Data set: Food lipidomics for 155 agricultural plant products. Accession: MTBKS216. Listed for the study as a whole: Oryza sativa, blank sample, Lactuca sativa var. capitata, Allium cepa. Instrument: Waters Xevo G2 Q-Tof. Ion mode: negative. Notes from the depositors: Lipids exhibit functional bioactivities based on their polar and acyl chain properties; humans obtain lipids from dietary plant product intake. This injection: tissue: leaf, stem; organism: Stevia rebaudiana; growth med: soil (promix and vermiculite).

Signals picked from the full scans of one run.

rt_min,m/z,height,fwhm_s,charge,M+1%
6.65,884.644,2.7e2,5,-,-
6.65,1541.910,1.5e2,3,-,-
6.66,820.722,2.5e2,1,-,-
6.66,840.592,1.5e2,3,-,-
6.66,834.651,6.5e2,2,-,-
6.66,322.719,2.1e2,2,-,-
6.66,142.885,2.0e2,6,-,-
6.66,878.664,1.8e2,2,-,-
6.66,800.691,6.7e2,3,-,-
6.66,775.654,5.7e2,1,-,-
6.66,913.713,4.5e2,2,-,-
6.66,691.425,3.4e2,2,-,-
6.66,106.040,2.9e2,3,-,-
6.67,737.696,3.2e2,4,-,-
6.67,1105.751,3.0e2,2,-,-
6.67,1071.779,2.2e2,3,-,-
6.67,320.716,3.0e2,2,-,-
6.67,673.479,3.0e2,2,-,-
6.67,872.627,2.8e2,2,-,-
6.67,571.511,2.5e2,2,-,-
6.68,697.483,4.5e2,8,-,-
6.68,318.722,2.1e2,2,-,-
6.68,897.671,5.3e2,5,-,-
6.68,775.665,4.3e2,2,-,-
6.69,898.653,2.5e2,3,-,-
6.69,835.655,2.9e2,3,-,-
6.69,672.466,6.2e2,2,-,-
6.69,800.680,5.7e2,3,-,-
6.69,938.552,2.9e2,4,-,-
6.69,106.044,2.5e2,2,-,-
6.69,1070.794,2.0e2,2,-,-
6.70,571.517,3.5e2,2,-,-
6.70,673.494,2.8e2,2,-,-
6.70,1442.907,2.0e2,2,-,-
6.70,951.520,1.7e2,2,-,-
6.70,1107.705,1.5e2,2,-,-
6.71,800.690,4.5e2,1,-,-
6.71,195.811,4.4e2,3,-,-
6.71,1105.738,3.5e2,2,-,-
6.71,884.642,2.8e2,3,-,-
6.71,937.536,5.0e2,4,-,-
6.71,856.608,2.5e2,4,-,-
6.71,939.545,2.2e2,3,-,-
6.71,699.514,1.5e2,2,-,-
6.72,842.586,2.7e2,7,-,-
6.72,854.678,1.9e2,2,-,-
6.72,843.575,1.6e2,3,-,-
6.72,136.051,1.8e2,2,-,-
6.72,972.771,1.6e2,2,-,-
6.72,871.621,6.3e2,2,-,-
6.72,888.665,2.0e2,2,-,-
6.73,477.468,6.1e2,5,-,-
6.73,848.594,3.9e2,2,-,-
6.73,769.428,2.0e2,4,-,-
6.74,672.476,6.5e2,3,-,-
6.74,1070.775,3.9e2,1,-,-
6.74,101.933,3.6e2,1,-,-
6.74,1096.781,2.0e2,2,-,-
6.74,849.618,1.8e2,4,-,-
6.74,478.472,4.0e2,3,-,-
6.75,673.484,4.0e2,2,-,-
6.75,123.058,1.6e2,1,-,-
6.75,122.038,1.5e2,3,-,-
6.75,791.416,2.2e2,4,-,-
6.76,938.548,2.5e2,1,-,-
6.76,871.633,4.7e2,7,-,-
6.76,734.449,3.0e2,2,-,-
6.77,857.613,1.8e2,2,-,-
6.77,124.050,1.6e2,3,-,-
6.77,914.704,1.5e2,2,-,-
6.77,546.485,1.5e2,2,-,-
6.77,691.439,4.8e2,2,-,-
6.77,769.432,3.1e2,2,-,-
6.77,123.055,2.6e2,3,-,-
6.77,952.524,1.9e2,2,-,-
6.77,868.614,3.4e2,6,-,-
6.77,1131.747,2.7e2,2,1,85
6.77,485.284,1.5e2,6,-,-
6.78,694.451,4.4e2,6,-,-
6.78,195.809,2.7e2,2,-,-
6.78,1443.923,6.9e2,2,-,-
6.79,1441.910,3.1e2,1,-,-
6.79,939.537,2.3e2,3,-,-
6.79,159.974,1.5e2,2,-,-
6.79,546.500,2.8e2,2,-,-
6.79,1444.952,5.4e2,2,-,-
6.79,1131.779,3.5e2,2,-,-
6.79,322.713,2.8e2,5,-,-
6.79,119.027,2.1e2,2,-,-
6.80,142.883,2.5e2,3,-,-
6.80,1133.733,1.9e2,2,-,-
6.80,1070.762,1.7e2,3,-,-
6.80,124.053,1.6e2,2,-,-
6.81,1036.804,1.5e2,3,-,-
6.82,197.807,6.9e2,2,-,-
6.82,784.698,2.6e2,2,-,-
6.82,1096.796,2.5e2,4,-,-
6.82,1541.897,1.5e2,5,-,-
6.82,157.928,2.5e2,2,-,-
6.82,670.458,2.4e2,5,-,-
